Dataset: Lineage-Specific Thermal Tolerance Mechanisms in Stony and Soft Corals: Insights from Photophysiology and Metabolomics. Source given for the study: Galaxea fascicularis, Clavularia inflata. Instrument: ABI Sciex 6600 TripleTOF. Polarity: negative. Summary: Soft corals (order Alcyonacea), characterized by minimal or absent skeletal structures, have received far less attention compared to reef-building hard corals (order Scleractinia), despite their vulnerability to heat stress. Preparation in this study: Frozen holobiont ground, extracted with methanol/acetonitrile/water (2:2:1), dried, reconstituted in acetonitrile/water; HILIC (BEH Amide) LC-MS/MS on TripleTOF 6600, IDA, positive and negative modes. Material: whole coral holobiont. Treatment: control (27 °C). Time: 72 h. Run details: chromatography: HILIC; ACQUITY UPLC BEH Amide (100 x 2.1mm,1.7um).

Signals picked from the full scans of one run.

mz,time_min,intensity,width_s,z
91.030,4.33,8.4e6,13,-
90.010,4.33,4.3e6,11,-
79.030,4.33,3.8e6,7,-
194.906,4.33,1.9e6,8,-
243.992,4.33,7.6e5,24,-
328.045,4.33,6.9e5,5,-
99.020,4.34,1.0e7,4,-
116.025,4.34,4.4e6,9,-
94.030,4.35,1.6e6,10,-
124.004,4.35,8.7e5,9,-
87.020,4.36,5.0e6,5,-
151.015,4.36,1.9e6,9,-
166.037,4.38,7.8e5,5,-
256.059,4.39,1.1e6,3,-
164.072,4.39,1.1e6,11,-
116.025,4.41,4.6e6,15,-
168.034,4.41,3.5e6,5,-
116.929,4.43,5.3e6,7,-
152.996,4.43,2.2e6,5,-
87.020,4.44,4.7e6,8,-
117.929,4.44,6.1e5,8,-
486.250,4.45,6.0e6,3,1
303.233,4.45,3.9e6,3,-
528.261,4.45,2.2e6,3,-
470.255,4.45,1.7e6,3,-
428.245,4.45,7.9e5,5,-
90.010,4.46,3.5e6,3,-
99.020,4.48,1.0e7,7,-
112.015,4.48,3.0e6,11,-
90.010,4.49,4.0e6,7,-
218.103,4.49,1.2e6,6,-
168.034,4.49,6.8e5,3,-
130.087,4.52,1.5e6,8,-
184.073,4.52,1.2e6,4,-
157.062,4.52,9.2e5,4,-
116.035,4.52,6.8e5,5,-
194.022,4.52,5.7e5,4,-
129.019,4.53,2.6e6,11,-
175.025,4.53,2.3e6,5,-
223.028,4.53,1.9e6,3,-
169.062,4.53,1.9e6,4,-
89.024,4.53,1.2e6,21,-
441.018,4.53,1.0e6,43,-
300.049,4.53,8.7e5,3,-
202.108,4.53,7.8e5,4,-
221.033,4.53,6.9e5,3,-
201.038,4.53,5.7e5,7,-
99.020,4.54,1.1e7,10,-
82.041,4.54,4.5e6,73,-
82.030,4.54,3.3e6,11,-
89.015,4.54,2.9e6,29,-
341.999,4.54,1.5e6,47,1
79.030,4.55,3.7e6,16,-
501.027,4.55,2.2e6,26,1
326.022,4.55,1.7e6,28,-
667.000,4.55,6.2e5,27,-
181.048,4.56,4.3e6,3,-
138.042,4.56,2.4e6,3,-
517.004,4.56,1.6e6,26,1
96.020,4.56,1.4e6,9,-
144.067,4.56,6.3e5,6,-
139.026,4.57,5.5e6,5,-
260.024,4.57,3.7e6,5,1
282.005,4.57,1.4e6,5,-
344.038,4.58,2.8e6,26,-
290.034,4.58,2.0e6,5,-
379.004,4.58,7.4e5,22,-
87.020,4.59,4.1e6,6,-
112.015,4.59,3.2e6,7,-
203.030,4.59,2.1e6,30,-
485.049,4.59,9.1e5,24,-
189.980,4.59,8.4e5,25,-
217.017,4.59,6.3e5,30,-
90.010,4.61,3.2e6,14,-
199.988,4.61,1.3e6,105,-
157.036,4.61,1.1e6,28,-
312.016,4.61,7.3e5,4,-
374.992,4.62,5.6e6,25,1
253.060,4.62,5.0e6,3,-
226.049,4.62,3.4e6,3,-
188.005,4.62,1.0e6,23,-
222.135,4.62,1.0e6,5,-
175.062,4.62,7.1e5,6,-
327.023,4.62,5.7e5,27,-
202.026,4.63,1.3e7,29,-
224.033,4.63,8.9e6,3,-
343.037,4.63,8.1e6,26,-
162.839,4.63,6.7e6,3,-
141.017,4.63,6.7e6,97,-
160.842,4.63,6.7e6,3,-
256.059,4.63,6.1e6,3,-
201.802,4.63,5.9e6,3,-
486.250,4.63,4.9e6,5,1
257.819,4.63,4.0e6,3,-
255.822,4.63,3.9e6,4,-
186.008,4.63,3.8e6,26,-
193.816,4.63,3.3e6,3,-
134.895,4.63,3.2e6,3,-
185.010,4.63,3.2e6,30,-
176.981,4.63,3.1e6,3,-
226.030,4.63,3.0e6,3,-
192.959,4.63,2.7e6,3,-
240.028,4.63,2.4e6,3,-
345.034,4.63,2.1e6,26,-
164.836,4.63,1.9e6,3,-
181.034,4.63,1.9e6,5,-
258.056,4.63,1.8e6,3,-
178.978,4.63,1.8e6,3,-
120.009,4.63,1.6e6,3,-
80.917,4.63,1.1e6,5,-
528.261,4.63,1.1e6,3,-
299.006,4.63,1.1e6,48,-
284.077,4.63,8.9e5,5,-
470.255,4.63,8.5e5,4,-
334.970,4.63,8.4e5,3,-
238.073,4.63,8.2e5,8,-
290.115,4.63,8.0e5,5,-
238.036,4.63,7.6e5,4,-
240.088,4.63,7.1e5,3,-
203.983,4.63,6.9e5,46,-
552.221,4.63,5.8e5,3,-
174.993,4.64,3.0e6,32,-
220.996,4.64,2.0e6,30,-
359.015,4.65,1.3e7,26,1
82.030,4.65,3.1e6,7,-
283.130,4.65,1.3e6,4,-
218.103,4.66,1.0e6,4,-
159.015,4.66,7.2e5,28,-
116.929,4.69,3.7e6,5,-
205.000,4.69,2.1e6,17,-
225.088,4.69,6.9e5,4,-
99.020,4.72,1.0e7,11,-
87.020,4.73,4.0e6,4,-
283.029,4.73,1.3e6,50,-
315.039,4.73,1.3e6,4,-
116.929,4.74,4.2e6,3,-
140.010,4.74,6.9e5,7,-
227.006,4.76,2.1e6,7,-
682.977,4.76,6.7e5,25,-
243.992,4.77,6.5e5,9,-
116.929,4.78,3.8e6,3,-
112.015,4.78,2.6e6,3,-
194.906,4.78,2.1e6,7,-
128.035,4.79,6.2e6,3,-
185.022,4.80,3.4e6,4,-
210.026,4.81,9.9e5,3,-
368.015,4.81,6.0e5,3,-
286.024,4.83,9.4e5,3,-
146.046,4.84,2.9e6,3,-
162.041,4.84,1.8e6,3,-
79.957,4.84,1.8e6,4,-
458.083,4.84,8.6e5,3,-
152.996,4.84,8.1e5,5,-
287.125,4.84,7.1e5,3,-
144.067,4.85,1.1e7,3,1
173.057,4.85,1.4e6,5,-
116.035,4.85,8.8e5,15,-
640.243,4.85,7.5e5,2,-
225.026,4.85,7.1e5,3,-
158.046,4.86,5.1e6,4,1
87.020,4.86,4.8e6,7,-
75.009,4.86,3.4e6,5,-
206.049,4.86,3.4e6,3,1
229.003,4.86,1.9e6,9,-
99.009,4.86,1.3e6,29,-
312.094,4.86,1.1e6,7,-
141.031,4.86,7.0e5,9,-
241.003,4.86,6.8e5,3,-
316.071,4.87,1.7e6,8,-
185.057,4.87,9.5e5,15,-
411.162,4.87,8.2e5,6,1
351.215,4.87,7.7e5,5,-
328.071,4.87,7.5e5,6,-
129.019,4.88,5.7e6,13,1
192.034,4.88,9.0e5,3,-
173.036,4.88,7.9e5,17,-
158.082,4.89,1.0e7,4,1
300.094,4.89,8.0e6,9,1
204.088,4.89,4.9e6,4,1
71.014,4.89,4.1e6,4,-
116.025,4.89,3.9e6,62,-
98.025,4.89,3.5e6,75,-
169.062,4.89,2.0e6,13,-
377.193,4.89,2.0e6,3,-
219.101,4.89,1.3e6,4,-
205.083,4.89,1.2e6,4,-
230.103,4.89,1.2e6,4,-
227.075,4.89,1.2e6,5,-
470.255,4.89,9.1e5,5,-
114.092,4.89,7.8e5,4,-
231.099,4.90,5.5e6,3,1
85.029,4.90,2.5e6,13,-
147.030,4.90,2.1e6,10,-
228.072,4.90,1.0e6,9,-
306.120,4.90,6.4e5,5,-
193.035,4.91,4.4e6,12,1
230.078,4.91,3.4e6,3,-
213.026,4.91,3.1e6,10,1
657.320,4.91,1.2e6,5,1
220.083,4.91,1.2e6,17,-
